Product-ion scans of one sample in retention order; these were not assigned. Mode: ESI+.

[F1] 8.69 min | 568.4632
102.0928 (7), 123.1180 (20), 311.2983 (23), 312.3010 (7), 368.3566 (100), 369.3588 (25), 370.3636 (5), 394.3753 (5), 568.4635 (37)

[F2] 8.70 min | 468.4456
102.0943 (5), 311.2985 (38), 312.3014 (13), 328.3239 (13), 368.3555 (100), 369.3589 (23), 465.3360 (9), 466.3373 (8), 466.5392 (20), 468.4464 (56)

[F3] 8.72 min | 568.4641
102.0932 (9), 123.1184 (21), 311.2980 (22), 312.3014 (5), 368.3557 (100), 369.3597 (31), 394.3717 (5), 568.4634 (34)

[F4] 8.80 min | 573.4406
261.1097 (2), 337.1046 (4), 365.1380 (2), 411.3683 (4), 570.4025 (3), 571.4219 (8), 573.4401 (100)

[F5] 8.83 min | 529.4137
142.0907 (2), 154.0897 (5), 172.0990 (3), 190.1095 (3), 526.4308 (2), 527.3981 (6), 529.4127 (100)

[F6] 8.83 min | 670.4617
117.0943 (3), 195.0990 (1), 313.1984 (2), 365.1440 (2), 389.2567 (3), 407.2098 (2), 447.2948 (3), 505.3387 (2), 563.3916 (1), 564.3936 (1), 621.4332 (3), 667.3854 (2), 667.4782 (5), 667.5208 (9), 668.4114 (1), 668.4620 (3), 668.5266 (3), 670.4625 (100)

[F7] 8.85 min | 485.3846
466.4026 (3), 483.3527 (6), 485.3850 (100)

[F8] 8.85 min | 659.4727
115.0765 (13), 117.0931 (31), 157.1058 (9), 175.1369 (21), 184.0767 (10), 233.1777 (12), 305.1622 (19), 313.2070 (12), 331.2031 (9), 371.2436 (9), 389.2564 (26), 390.2576 (12), 447.2976 (22), 505.3366 (15), 563.3764 (14), 621.4230 (9), 656.4586 (8), 657.4962 (100)

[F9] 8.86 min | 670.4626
117.0932 (1), 157.1077 (2), 175.1364 (2), 278.9897 (2), 337.1040 (1), 389.2546 (3), 407.2078 (4), 447.2971 (4), 505.3388 (1), 563.3720 (2), 617.3030 (2), 621.4178 (1), 667.4043 (1), 667.4591 (3), 667.5105 (6), 668.4725 (2), 668.5239 (5), 670.4631 (100)

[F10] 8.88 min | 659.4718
115.0760 (19), 117.0931 (16), 175.1344 (16), 233.1752 (8), 305.1611 (17), 313.1991 (5), 371.2460 (7), 389.2556 (17), 447.2978 (10), 487.3300 (5), 503.3324 (5), 505.3448 (8), 563.3831 (6), 564.3887 (6), 621.4306 (12), 656.4838 (9), 657.4957 (100), 659.4647 (15)

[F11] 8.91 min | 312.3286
88.0771 (13), 105.0354 (14), 116.9739 (2), 149.0618 (32), 310.3082 (2), 312.3295 (100)

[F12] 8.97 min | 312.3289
105.0356 (50), 116.9736 (12), 135.0824 (10), 139.9886 (10), 149.0602 (100), 270.2853 (5), 312.3286 (95)

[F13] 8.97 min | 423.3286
153.0000 (6), 180.9910 (14), 215.1850 (5), 423.3268 (100)

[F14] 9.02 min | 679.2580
117.0933 (6), 337.1071 (49), 338.1094 (11), 365.1398 (100), 366.1428 (24), 677.4526 (7)

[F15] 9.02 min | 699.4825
117.0920 (4), 133.0872 (2), 175.1308 (2), 186.1270 (2), 313.1992 (2), 337.1078 (3), 349.1926 (3), 389.2513 (2), 401.2253 (2), 447.2951 (3), 505.3404 (3), 563.3828 (2), 621.4207 (3), 696.4784 (2), 696.9621 (2), 697.4796 (5), 697.9695 (3), 699.4850 (100)

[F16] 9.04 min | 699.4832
117.0925 (3), 157.1230 (2), 175.1339 (3), 186.1281 (2), 233.1747 (2), 349.1898 (2), 389.2552 (2), 401.2317 (2), 447.2952 (3), 505.3370 (3), 563.3793 (2), 621.4194 (2), 679.4695 (2), 696.4738 (3), 696.5279 (2), 697.4774 (4), 697.9760 (3), 699.4841 (100)

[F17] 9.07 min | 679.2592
117.0935 (5), 175.1349 (6), 337.1064 (50), 338.1116 (10), 365.1396 (100), 366.1418 (22), 367.1428 (5), 677.4691 (6)

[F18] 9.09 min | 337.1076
256.2674 (6), 298.3133 (41), 299.3192 (4), 335.1846 (6), 337.1066 (100)

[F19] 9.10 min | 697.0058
89.0621 (40), 115.0756 (68), 117.0903 (47), 133.0891 (57), 157.1046 (32), 157.1224 (45), 197.1566 (34), 227.1325 (42), 349.1836 (40), 379.3610 (81), 447.2883 (52), 448.2977 (38), 505.3413 (91), 563.3809 (63), 679.4615 (65), 693.4587 (92), 694.4642 (100), 695.4936 (94)

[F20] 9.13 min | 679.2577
337.1079 (54), 338.1127 (9), 365.1392 (100), 366.1417 (20), 677.4651 (7)

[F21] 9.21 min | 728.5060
117.0904 (4), 175.1359 (4), 184.0757 (7), 233.1789 (2), 331.2071 (2), 389.2571 (3), 447.2917 (4), 505.3360 (3), 621.4250 (3), 679.4659 (2), 724.9741 (3), 725.4824 (7), 725.5594 (3), 725.8284 (1), 725.9777 (2), 726.4955 (1), 726.5372 (2), 728.5065 (100)

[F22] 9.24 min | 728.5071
117.0925 (4), 157.1044 (2), 157.1263 (1), 175.1347 (3), 184.0742 (4), 186.1251 (3), 233.1736 (1), 389.2566 (2), 447.2925 (4), 505.3369 (4), 563.3748 (3), 621.4222 (2), 679.4630 (2), 724.9698 (1), 725.5151 (3), 725.5580 (2), 726.5188 (1), 728.5045 (100)

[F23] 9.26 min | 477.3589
337.1049 (2), 477.3586 (100)

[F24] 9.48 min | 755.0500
117.0913 (95), 157.1040 (39), 157.1222 (46), 175.1338 (38), 184.0728 (91), 186.1276 (43), 233.1779 (46), 273.1894 (38), 331.2134 (43), 389.2558 (72), 447.2950 (88), 505.3407 (100), 563.3818 (82), 621.4211 (76), 679.4667 (48), 737.5065 (55), 751.5219 (60), 753.5482 (51)

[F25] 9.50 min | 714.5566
245.2297 (7), 250.2545 (8), 262.2546 (100), 263.2578 (22), 272.2602 (6), 280.2653 (14), 504.4795 (6), 516.4816 (24), 517.4841 (10), 518.4944 (6), 534.4921 (22), 535.4968 (7), 696.5467 (9)

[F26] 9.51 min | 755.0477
115.0766 (38), 117.0911 (44), 146.9839 (25), 157.1217 (25), 175.1352 (90), 184.0756 (100), 186.1257 (51), 233.1728 (25), 331.2142 (24), 389.2543 (50), 447.2951 (67), 448.3028 (26), 457.3147 (26), 505.3402 (70), 563.3790 (74), 621.4175 (53), 679.4716 (37), 752.5193 (46)

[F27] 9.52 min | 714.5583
233.2273 (5), 245.2263 (5), 250.2558 (9), 262.2546 (100), 263.2579 (16), 272.2576 (6), 280.2682 (9), 504.4849 (5), 516.4825 (22), 517.4803 (7), 518.4948 (7), 534.4916 (20), 535.4971 (6), 696.5512 (9), 697.5515 (4), 711.5370 (4)

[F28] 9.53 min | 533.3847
249.1104 (2), 280.2589 (2), 336.8065 (3), 381.7964 (2), 426.8111 (2), 471.7974 (2), 531.3879 (28), 533.3852 (100)

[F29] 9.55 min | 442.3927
76.0408 (90), 109.1041 (41), 121.0993 (46), 135.1203 (32), 315.0959 (40), 389.1776 (43), 439.5108 (100)

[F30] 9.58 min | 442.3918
76.0408 (76), 109.1037 (89), 259.0357 (64), 389.1711 (100), 439.5119 (85)

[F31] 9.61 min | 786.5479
117.0906 (4), 157.1046 (4), 175.1349 (6), 184.0746 (15), 186.1245 (4), 233.1756 (4), 260.2415 (2), 371.2415 (2), 389.2517 (4), 447.2962 (5), 505.3351 (5), 563.3773 (4), 621.4188 (5), 622.4253 (2), 679.4657 (4), 783.5994 (3), 784.6016 (2), 786.5463 (100)

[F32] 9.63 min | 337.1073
95.0869 (3), 335.1843 (7), 335.2200 (3), 337.1083 (100)

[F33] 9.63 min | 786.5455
117.0923 (4), 157.1057 (3), 157.1237 (2), 175.1357 (3), 184.0747 (8), 186.1245 (3), 215.1472 (2), 233.1770 (2), 313.2011 (2), 389.2542 (3), 447.2957 (6), 505.3369 (3), 563.3806 (4), 621.4225 (4), 679.4669 (4), 737.5065 (2), 783.5996 (2), 786.5475 (100)

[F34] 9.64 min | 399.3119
105.0714 (6), 115.9654 (13), 116.9729 (6), 133.1018 (7), 147.1201 (6), 149.1340 (4), 161.1325 (4), 399.3112 (100)

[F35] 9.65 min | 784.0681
99.0823 (27), 117.0921 (100), 157.1064 (49), 175.1345 (76), 184.0759 (68), 186.1239 (33), 233.1793 (52), 244.1661 (24), 261.2267 (23), 389.2519 (59), 447.2950 (49), 505.3374 (46), 563.3814 (65), 604.5337 (23), 621.4189 (39), 679.4578 (36), 680.4675 (24), 737.5124 (37)

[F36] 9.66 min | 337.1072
81.0716 (3), 121.0995 (3), 296.1536 (3), 335.1830 (8), 337.1068 (100)

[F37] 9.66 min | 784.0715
115.0765 (37), 117.0925 (93), 157.1044 (32), 157.1248 (43), 175.1341 (72), 184.0747 (56), 186.1266 (37), 215.1464 (23), 233.1781 (40), 331.2110 (33), 389.2510 (55), 447.2951 (90), 505.3350 (100), 563.3771 (57), 604.5242 (25), 621.4232 (57), 679.4652 (60), 737.5101 (37)

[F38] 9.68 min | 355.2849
354.3823 (7), 354.4147 (12), 355.2841 (100)

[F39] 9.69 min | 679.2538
337.1065 (50), 338.1102 (8), 365.1378 (100), 366.1433 (21)

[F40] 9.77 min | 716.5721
252.2693 (17), 253.2721 (4), 264.2706 (100), 265.2743 (20), 272.2599 (5), 282.2813 (13), 506.4971 (9), 507.4993 (4), 518.4973 (29), 519.5035 (10), 520.5092 (6), 536.5075 (22), 537.5101 (8), 698.5663 (9)

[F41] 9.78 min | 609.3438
365.1436 (3), 423.3659 (7), 606.4553 (5), 606.5085 (5), 607.3323 (4), 607.4355 (5), 607.5124 (4), 609.3434 (100)

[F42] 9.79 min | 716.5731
252.2706 (21), 264.2704 (100), 265.2733 (18), 272.2602 (6), 282.2815 (13), 506.4970 (9), 518.4988 (24), 519.5005 (10), 520.5115 (6), 536.5078 (18), 537.5118 (6), 698.5605 (6)

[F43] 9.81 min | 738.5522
184.0740 (25), 185.0782 (6), 186.0785 (2), 421.2388 (3), 735.5080 (6), 735.5745 (4), 736.0179 (3), 736.5143 (5), 736.9340 (2), 738.5527 (100)

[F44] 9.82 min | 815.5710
99.0845 (2), 117.0931 (4), 157.1063 (4), 175.1326 (4), 186.1239 (3), 233.1752 (3), 331.2164 (2), 389.2552 (4), 447.2958 (4), 505.3389 (5), 563.3809 (6), 621.4252 (4), 634.5797 (2), 679.4647 (4), 737.5124 (5), 738.5110 (2), 795.5535 (2), 815.5685 (100)

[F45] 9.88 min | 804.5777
99.0791 (24), 115.0765 (37), 117.0918 (68), 157.1044 (44), 157.1239 (38), 175.1344 (75), 186.1267 (22), 233.1757 (40), 387.2374 (27), 389.2517 (61), 447.2952 (58), 505.3352 (65), 563.3803 (51), 621.4195 (40), 679.4656 (42), 737.5044 (33), 795.5470 (26), 802.8922 (100)

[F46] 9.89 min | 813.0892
115.0753 (36), 117.0916 (100), 157.1064 (49), 157.1205 (41), 175.1341 (67), 186.1238 (54), 233.1769 (58), 389.2553 (76), 447.2938 (99), 505.3392 (96), 563.3763 (75), 621.4260 (79), 622.4181 (35), 634.5837 (35), 652.5862 (41), 679.4667 (67), 737.5029 (69), 795.5461 (45)

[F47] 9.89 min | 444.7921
179.0706 (59), 315.0998 (73), 333.1066 (72), 389.1686 (100), 443.2854 (85)

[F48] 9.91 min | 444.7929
177.0334 (33), 179.0714 (100), 259.0378 (46), 315.0961 (39), 389.1737 (50), 443.2682 (57)

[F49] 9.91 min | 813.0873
115.0760 (38), 117.0922 (100), 157.1037 (37), 157.1202 (30), 175.1343 (65), 186.1265 (67), 215.1470 (31), 233.1749 (41), 389.2518 (51), 447.2971 (98), 505.3376 (83), 563.3795 (32), 621.4175 (59), 622.4258 (32), 679.4696 (49), 680.4692 (31), 737.5035 (40), 795.5425 (38)

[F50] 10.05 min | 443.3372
97.0289 (5), 179.0681 (3), 333.1058 (4), 389.1716 (5), 441.3227 (6), 443.3356 (100)

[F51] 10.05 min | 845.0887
99.0796 (3), 117.0914 (4), 157.1039 (3), 175.1323 (5), 186.1251 (3), 233.1736 (3), 331.2158 (3), 389.2530 (6), 447.2973 (5), 505.3341 (4), 506.3400 (3), 563.3785 (4), 621.4172 (4), 679.4625 (5), 737.5041 (4), 738.5080 (3), 843.5794 (13), 845.0905 (100)

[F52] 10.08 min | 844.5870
117.0930 (7), 157.1221 (4), 175.1346 (6), 186.1249 (2), 233.1725 (3), 244.1680 (2), 313.1994 (2), 331.2154 (2), 371.2431 (2), 389.2515 (5), 447.2945 (6), 505.3410 (7), 563.3801 (6), 621.4167 (6), 679.4641 (6), 737.5070 (3), 795.5444 (3), 844.5878 (100)

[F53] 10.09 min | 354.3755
88.0770 (4), 95.0862 (1), 102.0922 (3), 116.1068 (2), 270.2815 (2), 352.2218 (1), 354.3748 (100)

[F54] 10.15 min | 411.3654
81.0685 (7), 95.0875 (10), 107.0871 (5), 119.0866 (6), 135.1219 (6), 147.1190 (4), 157.1040 (5), 175.1138 (5), 177.1641 (4), 191.1767 (5), 411.3640 (100)

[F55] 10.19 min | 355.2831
353.2631 (6), 355.2846 (100)

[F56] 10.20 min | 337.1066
109.1028 (5), 335.1862 (13), 337.1071 (100)

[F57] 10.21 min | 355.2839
354.3706 (11), 354.4059 (11), 355.2837 (100), 355.3744 (6), 355.4156 (5)

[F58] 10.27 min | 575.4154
87.0452 (8), 99.0829 (10), 108.0868 (7), 115.0776 (14), 117.0914 (11), 157.1269 (11), 175.1331 (19), 233.1769 (6), 337.0991 (8), 389.2564 (7), 412.3636 (8), 447.2961 (11), 505.3374 (9), 563.3784 (9), 573.1783 (9), 573.3990 (9), 573.4443 (9), 575.4180 (100)

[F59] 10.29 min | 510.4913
224.2401 (12), 236.2386 (100), 237.2402 (25), 252.2706 (9), 254.2490 (18), 256.2619 (4), 264.2704 (96), 265.2733 (18), 282.2820 (12)

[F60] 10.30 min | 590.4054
117.0919 (4), 174.0720 (6), 175.0722 (3), 175.1348 (3), 203.0960 (2), 204.0939 (3), 209.0284 (2), 249.0611 (3), 307.1028 (3), 313.2015 (5), 329.1920 (2), 331.2128 (2), 389.2586 (4), 438.2893 (3), 447.2925 (6), 505.3398 (4), 563.3769 (5), 590.4055 (100)

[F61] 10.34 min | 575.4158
108.0869 (8), 115.0767 (7), 117.0915 (7), 157.1244 (6), 175.1339 (6), 177.1187 (7), 233.1784 (5), 261.1475 (54), 262.1490 (10), 337.1111 (7), 412.3718 (26), 447.2914 (9), 505.3323 (7), 572.0327 (6), 573.1716 (10), 573.4011 (15), 573.4492 (30), 575.4146 (100)

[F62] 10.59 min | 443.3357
423.4286 (4), 441.3145 (6), 443.3354 (100)

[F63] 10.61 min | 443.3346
97.0306 (5), 315.1012 (5), 371.1588 (3), 441.3135 (3), 443.3364 (100)

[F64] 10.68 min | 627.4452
174.0726 (4), 203.0941 (5), 317.1731 (12), 380.2455 (4), 447.2920 (5), 505.3395 (4), 542.0145 (9), 560.0331 (4), 621.4260 (6), 624.0358 (100), 625.0387 (15)

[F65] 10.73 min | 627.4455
117.0921 (7), 155.0800 (10), 157.1028 (6), 174.0710 (7), 175.1314 (8), 203.0943 (6), 232.1157 (7), 389.2493 (11), 409.2685 (10), 438.2906 (10), 447.2930 (15), 467.3107 (8), 505.3406 (10), 542.0134 (7), 563.3746 (8), 621.4194 (10), 624.0366 (100), 625.0389 (23)

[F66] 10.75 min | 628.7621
99.0825 (4), 117.0909 (5), 203.0950 (5), 249.0633 (4), 261.1357 (3), 313.2001 (5), 331.2080 (5), 380.2450 (4), 389.2522 (6), 390.2571 (4), 409.2694 (4), 438.2884 (5), 447.2961 (13), 467.3107 (4), 505.3310 (5), 563.3780 (10), 621.4255 (9), 628.7638 (100)

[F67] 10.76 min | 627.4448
117.0910 (7), 232.1148 (6), 233.1716 (6), 389.2493 (11), 409.2719 (6), 438.2929 (9), 438.7919 (7), 447.2954 (14), 467.3092 (7), 496.3311 (6), 505.3394 (9), 506.3423 (8), 542.0148 (8), 560.0196 (7), 563.3814 (9), 621.4197 (8), 624.0368 (100), 625.0402 (12)

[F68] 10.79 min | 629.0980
117.0914 (8), 155.0770 (5), 174.0719 (10), 203.0938 (6), 232.1146 (6), 247.0511 (3), 249.0647 (4), 331.2136 (3), 380.2477 (4), 389.2535 (8), 409.2719 (5), 447.2973 (11), 505.3372 (5), 506.3386 (4), 525.3565 (3), 563.3749 (7), 621.4199 (9), 629.0997 (100)

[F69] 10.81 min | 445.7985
179.0692 (6), 259.0331 (6), 315.1003 (6), 443.3362 (100)

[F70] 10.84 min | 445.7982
179.0700 (4), 315.0987 (9), 333.1199 (5), 389.1692 (11), 443.3355 (100)

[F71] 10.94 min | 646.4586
117.0916 (62), 175.1349 (42), 186.1252 (31), 233.1733 (35), 313.2041 (33), 331.2130 (40), 337.1063 (77), 380.2468 (49), 389.2520 (87), 409.2698 (46), 438.2886 (70), 447.2943 (100), 467.3104 (51), 496.3247 (31), 505.3343 (95), 506.3367 (37), 563.3735 (78), 621.4207 (54)

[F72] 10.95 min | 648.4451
117.0927 (4), 175.1333 (6), 203.0931 (4), 313.2016 (4), 337.1056 (27), 351.2257 (4), 380.2514 (6), 389.2541 (6), 409.2689 (5), 438.2937 (5), 438.7943 (4), 447.2951 (12), 467.3088 (5), 496.3331 (6), 505.3366 (10), 563.3759 (6), 621.4202 (6), 648.4450 (100)

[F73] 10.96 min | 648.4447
117.0910 (5), 175.1338 (5), 313.1989 (5), 337.1061 (16), 338.1099 (4), 371.2439 (4), 380.2485 (7), 389.2545 (8), 409.2690 (8), 409.7690 (4), 438.2867 (6), 447.2961 (8), 467.3109 (6), 496.3289 (4), 505.3382 (9), 563.3781 (7), 621.4232 (8), 648.4462 (100)

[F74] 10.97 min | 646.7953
117.0923 (78), 186.1253 (28), 233.1760 (29), 313.1998 (29), 331.2117 (40), 337.1063 (73), 380.2462 (41), 389.2506 (60), 409.2680 (48), 409.7675 (28), 438.2901 (62), 447.2965 (100), 448.2955 (27), 467.3067 (37), 505.3349 (73), 563.3801 (60), 621.4244 (58), 622.4224 (28)

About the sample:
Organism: Homo sapiens
Mass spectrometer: maXis
Preparation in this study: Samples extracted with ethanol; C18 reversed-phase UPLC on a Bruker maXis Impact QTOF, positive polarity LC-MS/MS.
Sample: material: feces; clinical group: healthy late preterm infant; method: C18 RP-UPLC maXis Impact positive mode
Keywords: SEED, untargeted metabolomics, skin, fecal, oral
